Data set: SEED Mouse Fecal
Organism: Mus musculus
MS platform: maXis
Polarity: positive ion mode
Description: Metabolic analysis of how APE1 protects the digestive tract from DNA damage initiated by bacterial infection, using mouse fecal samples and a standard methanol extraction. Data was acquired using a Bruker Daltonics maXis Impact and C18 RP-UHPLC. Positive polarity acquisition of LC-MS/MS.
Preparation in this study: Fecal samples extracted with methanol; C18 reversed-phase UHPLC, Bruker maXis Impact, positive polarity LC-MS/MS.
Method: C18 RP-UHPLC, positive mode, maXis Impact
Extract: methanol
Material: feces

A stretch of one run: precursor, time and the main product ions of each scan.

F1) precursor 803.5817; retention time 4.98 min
323.2434 = 7%
341.2546 = 100%
342.2578 = 25%
353.2552 = 6%
355.2707 = 5%
359.2654 = 44%
360.2686 = 11%

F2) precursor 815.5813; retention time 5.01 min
245.1589 = 10%
271.1750 = 17%
317.2332 = 6%
335.2440 = 29%
336.2474 = 8%
337.2578 = 4%
353.2549 = 100%
354.2581 = 26%
355.2698 = 32%
356.2738 = 8%
371.2657 = 46%
372.2690 = 12%
373.2809 = 27%
374.2845 = 7%
389.2765 = 41%
390.2799 = 11%

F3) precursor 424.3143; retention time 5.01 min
95.0877 = 5%
133.1039 = 5%
143.0885 = 9%
145.1043 = 12%
147.1199 = 5%
157.1044 = 9%
159.1206 = 7%
171.1208 = 6%
183.1207 = 6%
185.1362 = 7%
197.1374 = 8%
199.1522 = 9%
209.1368 = 10%
211.1528 = 7%
223.1523 = 5%
225.1686 = 9%
227.1474 = 14%
235.1533 = 14%
245.1586 = 25%
246.1619 = 5%
253.1637 = 16%
259.1742 = 6%
271.1748 = 24%
272.1772 = 5%
285.1910 = 8%
297.1916 = 13%
311.2077 = 8%
317.2327 = 21%
318.2349 = 6%
335.2439 = 53%
336.2471 = 15%
353.2546 = 100%
354.2576 = 25%
371.2657 = 30%
372.2691 = 8%
389.2756 = 7%

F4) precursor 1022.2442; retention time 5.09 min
337.2589 = 8%
355.2699 = 66%
356.2731 = 18%
373.2806 = 100%
374.2841 = 27%
391.2914 = 71%
392.2946 = 19%
817.5953 = 7%

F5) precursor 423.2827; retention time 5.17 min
95.0877 = 5%
107.0882 = 4%
119.0880 = 5%
121.1031 = 5%
131.0885 = 4%
133.1037 = 6%
145.1044 = 9%
147.1194 = 8%
157.1047 = 6%
159.1202 = 9%
166.0898 = 6%
173.1367 = 5%
183.1215 = 4%
185.1359 = 4%
197.1361 = 7%
199.1513 = 5%
211.1510 = 6%
225.1687 = 4%
227.1478 = 5%
243.1441 = 5%
245.1580 = 11%
253.1977 = 5%
259.1744 = 6%
271.1767 = 5%
295.1509 = 14%
296.1541 = 8%
299.2059 = 7%
317.2321 = 4%
335.2432 = 12%
341.2556 = 5%
351.2407 = 5%
353.2543 = 100%
354.2584 = 23%
371.2655 = 50%
372.2678 = 13%

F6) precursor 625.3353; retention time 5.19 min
478.0007 = 5%
482.2381 = 5%
500.2492 = 5%
540.0172 = 13%
558.0265 = 4%
622.0405 = 100%
623.0445 = 25%

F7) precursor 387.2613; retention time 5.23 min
81.0722 = 58%
93.0727 = 52%
95.0880 = 63%
105.0723 = 38%
107.0878 = 64%
109.1036 = 48%
119.0884 = 97%
121.1041 = 78%
123.0833 = 32%
131.0889 = 47%
133.1040 = 92%
135.0833 = 34%
135.1196 = 63%
143.0885 = 34%
145.1035 = 94%
147.1203 = 98%
149.1351 = 39%
157.1039 = 53%
159.1205 = 100%
161.1362 = 59%
163.1151 = 49%
171.1209 = 44%
173.1350 = 40%
185.1378 = 65%
197.1373 = 47%
199.1522 = 53%
211.1535 = 62%
213.1682 = 66%
215.1473 = 32%
335.2424 = 47%
341.2538 = 49%
351.2397 = 54%
353.2565 = 50%
355.2689 = 41%
369.2491 = 42%
387.2600 = 51%

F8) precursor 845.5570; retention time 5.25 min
180.1066 = 7%
293.1942 = 5%
341.2563 = 10%
351.2397 = 7%
359.2656 = 4%
369.2511 = 7%
371.2663 = 11%
387.2599 = 11%
389.2763 = 6%
405.2718 = 94%
406.2760 = 27%
407.2794 = 4%
423.2823 = 100%
424.2868 = 25%
445.2642 = 13%
763.5676 = 5%
842.4954 = 4%
843.5023 = 10%

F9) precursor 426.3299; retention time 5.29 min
107.0879 = 5%
145.1041 = 6%
147.1203 = 7%
159.1208 = 7%
161.1358 = 7%
199.1522 = 5%
213.1685 = 9%
245.1593 = 7%
247.1740 = 7%
261.1904 = 6%
337.2594 = 6%
355.2703 = 100%
356.2737 = 28%
371.2650 = 5%
373.2810 = 21%
374.2843 = 5%

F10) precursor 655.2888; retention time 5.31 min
97.0674 = 2%
101.0617 = 2%
120.0855 = 2%
124.0757 = 1%
155.1115 = 2%
159.1226 = 2%
169.0893 = 2%
180.1064 = 6%
193.1246 = 2%
206.0832 = 2%
209.1235 = 2%
211.1373 = 2%
213.1648 = 2%
229.1517 = 2%
238.1132 = 15%
239.1148 = 4%
245.1270 = 2%
246.1592 = 1%
251.1315 = 2%
287.1415 = 2%
302.1713 = 2%
303.1759 = 3%
305.1854 = 2%
355.2700 = 30%
356.2754 = 6%
367.1747 = 2%
373.2807 = 11%
374.2846 = 3%
431.2871 = 5%
596.2735 = 2%
615.1934 = 2%
620.2912 = 2%
623.3093 = 2%
653.3284 = 2%
653.3772 = 2%
655.2901 = 100%

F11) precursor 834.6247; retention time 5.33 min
355.2708 = 97%
356.2743 = 26%
373.2816 = 100%
374.2851 = 27%
391.2925 = 10%
426.3300 = 33%
427.3333 = 9%
431.2856 = 15%

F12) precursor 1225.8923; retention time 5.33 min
355.2708 = 55%
356.2743 = 14%
373.2817 = 100%
374.2851 = 26%
391.2925 = 7%
799.5868 = 7%
817.5975 = 25%
818.6012 = 13%
